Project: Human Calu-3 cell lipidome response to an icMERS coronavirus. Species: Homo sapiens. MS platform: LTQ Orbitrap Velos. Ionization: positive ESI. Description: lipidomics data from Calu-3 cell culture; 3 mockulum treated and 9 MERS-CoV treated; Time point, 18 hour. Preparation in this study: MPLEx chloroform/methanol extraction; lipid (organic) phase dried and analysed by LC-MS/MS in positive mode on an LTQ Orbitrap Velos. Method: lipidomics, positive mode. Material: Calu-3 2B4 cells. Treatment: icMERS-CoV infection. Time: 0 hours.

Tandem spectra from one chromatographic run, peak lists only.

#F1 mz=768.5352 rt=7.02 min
strong (>30%): 115.037 148.072 202.932 227.921 231.293 251.911 320.743 378.837 463.226 465.233 485.203 524.516 556.722 588.687 621.971 670.469 684.611

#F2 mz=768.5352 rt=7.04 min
strong (>30%): 393.392 465.294 483.481 485.309 627.713 670.608 739.887 750.676 751.652
medium (5-30%): 311.090 328.955 337.097 348.083 367.376 392.319 503.164 521.408 522.611 530.933 544.084 552.488 583.615 589.633 600.942 607.140 622.478 667.291 703.162 708.614 710.705 718.230 725.062 733.409 738.506 742.036 759.986

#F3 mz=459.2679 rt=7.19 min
strong (>30%): 309.176 403.237 441.290
medium (5-30%): 197.089 199.005 253.099 310.268 329.169 339.302 373.126 374.011 377.342 383.214 385.330 397.201 399.145 401.030 401.919 427.248 428.851 442.185 450.032 450.817
weak (<5%): 122.988 164.992 239.075 279.041 286.890 369.219 371.281 375.066 384.000 389.298 400.206 416.074 432.745

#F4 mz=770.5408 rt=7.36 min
strong (>30%): 394.435 395.310 486.349 487.385 488.347 748.529
medium (5-30%): 393.453 454.363 465.366 466.529 467.384 483.459 495.494 507.457 563.730 619.355 654.192 672.553 673.620 685.277 686.359 694.741 708.521 709.304 710.372 711.248 712.387 717.974 723.024 723.657 735.299 738.052 740.352 752.033 752.651 753.447

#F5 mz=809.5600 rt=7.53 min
strong (>30%): 434.266
medium (5-30%): 207.971 412.492 433.273 435.276 553.427 603.570 605.505 624.624 625.692 712.709 722.402 723.645 724.882 734.066 750.231 766.427 774.189 791.656 792.634
weak (<5%): 432.367 469.410 470.488 471.414 483.243 503.014 511.579 520.433 521.215 618.025 633.478 688.449 689.467 704.549 707.995 726.029

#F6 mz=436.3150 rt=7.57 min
strong (>30%): 377.275 419.238
medium (5-30%): 209.051 334.005 376.354 378.355 418.073
weak (<5%): 242.233 306.672 325.051 332.368 335.268 338.325 346.294 366.065 390.463 394.086 395.024

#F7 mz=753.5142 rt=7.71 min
strong (>30%): 376.259 377.262 378.265
weak (<5%): 93.083 103.889 108.041 128.048 141.975 156.048 171.178 176.063 184.185 189.871 192.215 321.249 405.983 657.288 671.249

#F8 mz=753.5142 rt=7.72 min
strong (>30%): 376.280 377.273 378.275

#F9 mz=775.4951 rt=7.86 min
strong (>30%): 398.240 399.243 400.246

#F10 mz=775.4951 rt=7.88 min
strong (>30%): 398.225 399.235 400.233

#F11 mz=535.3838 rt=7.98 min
strong (>30%): 376.290 517.422
medium (5-30%): 142.065 160.017
weak (<5%): 518.475 519.299

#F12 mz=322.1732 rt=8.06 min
strong (>30%): 172.093 238.132 304.185 305.252
medium (5-30%): 123.045 151.084 153.193 171.168 178.021 201.233 219.215 229.848 239.164 245.198 247.171 248.275 261.226 264.256 266.103 276.252 277.279 278.161 280.216 281.150 286.300 287.297 288.206 290.209 291.230 292.312 294.310 303.272
weak (<5%): 179.142 223.245 240.242 252.255

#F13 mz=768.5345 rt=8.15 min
strong (>30%): 376.411 393.258 751.520
medium (5-30%): 427.015 453.418 465.417 598.783 627.686 634.341 665.458 670.712 684.181 706.201 749.218 754.688
weak (<5%): 257.177 347.266 426.201 533.545 551.630 710.281 732.318

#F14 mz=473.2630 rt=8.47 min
strong (>30%): 374.293 413.054 415.117 417.363 455.355 456.254
medium (5-30%): 163.948 175.211 179.038 195.085 215.059 257.136 269.131 279.157 289.239 295.212 300.213 323.202 331.128 353.276 371.187 373.431 376.340 377.367 388.113 388.966 391.362 397.254 398.177 400.657 410.710 426.811 428.964 438.862 441.329 443.216

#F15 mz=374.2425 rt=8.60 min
strong (>30%): 374.242
weak (<5%): 128.953 290.186 318.180 355.249

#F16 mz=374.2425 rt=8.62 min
strong (>30%): 356.174 357.174
medium (5-30%): 99.950 123.030 132.943 179.109 231.103 235.152 239.220 245.189 253.229 255.160 260.899 262.893 269.043 271.273 277.309 279.294 288.899 290.186 291.267 311.255 314.044 315.112 317.318 318.283 321.287 329.243 330.276 331.043 332.090 333.043 338.657 343.758 358.159 365.364

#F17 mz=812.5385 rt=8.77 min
strong (>30%): 627.605
medium (5-30%): 207.890 605.716 714.698 725.671
weak (<5%): 715.687 726.719 795.521

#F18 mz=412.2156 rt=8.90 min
strong (>30%): 329.195 338.249 394.343 395.233
medium (5-30%): 240.192 257.041 295.246 301.213 310.267 311.297 323.379 327.120 328.201 330.980 337.165 351.296 352.399 353.340 354.365 367.764 369.106 370.333 371.872 376.297 377.369 380.900 385.119 393.370

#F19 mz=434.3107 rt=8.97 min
strong (>30%): 376.258
medium (5-30%): 236.146 274.156 325.288 333.140 350.244 416.287 417.236 434.313
weak (<5%): 230.973 247.121 258.114 366.234

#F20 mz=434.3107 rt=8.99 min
strong (>30%): 376.338 416.370 417.281
medium (5-30%): 320.889 322.283 323.065 333.266 351.330 353.207 374.339 375.372 402.219
weak (<5%): 128.882 257.232 264.900 271.121 306.319 332.194 334.338 336.097 344.373 349.155 350.408 355.212 367.958 369.456 371.294 373.334 383.296 384.999 389.399 392.357 393.299 397.656 409.030

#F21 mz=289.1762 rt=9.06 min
strong (>30%): 106.069 271.193
medium (5-30%): 88.109 107.123 148.997 205.155 227.238 228.249 229.240 233.209 243.219 245.259 254.184 261.252 272.176
weak (<5%): 139.153 151.064 167.174 171.067 173.135 175.102 177.216 179.102 187.122 189.152 191.128 199.099 201.907 215.189 217.235 231.145 247.033 258.154

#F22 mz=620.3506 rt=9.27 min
strong (>30%): 129.054 201.112 202.115 403.222
medium (5-30%): 101.059 111.044 112.047 130.058 183.101 184.105 185.107 203.117 255.159 256.162 257.165 312.152 313.154 329.159 330.162 331.164 384.210 385.212 401.216 402.220 531.270 603.328
weak (<5%): 131.059 147.065 311.148 383.207 457.269 513.257

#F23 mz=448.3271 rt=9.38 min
strong (>30%): 141.110 142.141 290.239 308.211 363.163 388.111 390.351 430.368 431.374 432.211
medium (5-30%): 99.026 100.087 143.158 151.168 223.278 267.190 288.743 291.333 296.236 302.831 317.275 336.343 349.385 355.941 358.319 366.848 369.143 388.987 395.337 397.404 403.240 404.036 405.187 405.934 412.152 416.278

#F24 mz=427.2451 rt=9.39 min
strong (>30%): 193.049 341.065 410.220
medium (5-30%): 149.023 217.086 261.111 359.075
weak (<5%): 111.044 129.054

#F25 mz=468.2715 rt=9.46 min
strong (>30%): 410.363 450.336 451.418
medium (5-30%): 171.156 219.975 221.022 222.238 273.214 279.229 296.361 309.143 318.383 319.259 329.007 368.422 383.146 391.340 394.341 406.152 411.687 412.345 422.273 424.189 424.933 425.856 426.699 431.853 432.754 433.457 436.530 444.005 448.076 457.747
weak (<5%): 219.081 415.427 434.518

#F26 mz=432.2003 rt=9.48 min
strong (>30%): 415.235 432.204
medium (5-30%): 320.843 323.012 414.509
weak (<5%): 177.175 183.129 208.866 210.906 213.128 262.023 288.293 305.273 315.234 316.289 319.028 335.357 343.219 344.105 347.005 348.189 357.189 369.284 371.012 372.087 373.394 374.416 387.269 388.269 396.235 397.370 413.342

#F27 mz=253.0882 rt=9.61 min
strong (>30%): 211.035 235.210
medium (5-30%): 59.084 137.142 151.164 155.020 175.123 193.094 195.054 196.188 197.064 207.169 217.188 220.273 225.222 234.298 236.200
weak (<5%): 107.110 109.124 111.137 123.126 133.141 138.080 141.133 153.175 169.151 177.197 178.162 179.141 183.124 207.925 209.256 221.270

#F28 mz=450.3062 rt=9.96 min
strong (>30%): 392.217
medium (5-30%): 390.191 432.272 433.203
weak (<5%): 311.083 364.176 364.951 387.071 392.944 405.413 406.669 408.036 414.404

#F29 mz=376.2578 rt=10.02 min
strong (>30%): 293.177 302.175 358.231
medium (5-30%): 208.973 274.227 275.084 291.121 292.293 294.248 318.304 319.291 331.249 359.232

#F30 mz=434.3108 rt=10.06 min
strong (>30%): 321.050 323.014 350.308 376.250 392.327 416.250 417.331 425.311
medium (5-30%): 182.063 194.171 231.009 252.251 305.169 308.085 315.186 322.362 325.044 332.248 333.399 349.240 351.213 371.194 373.708 374.372 375.214 378.425 383.374 388.263 389.259 390.055 391.125 399.291 402.173 403.834 405.392 423.672
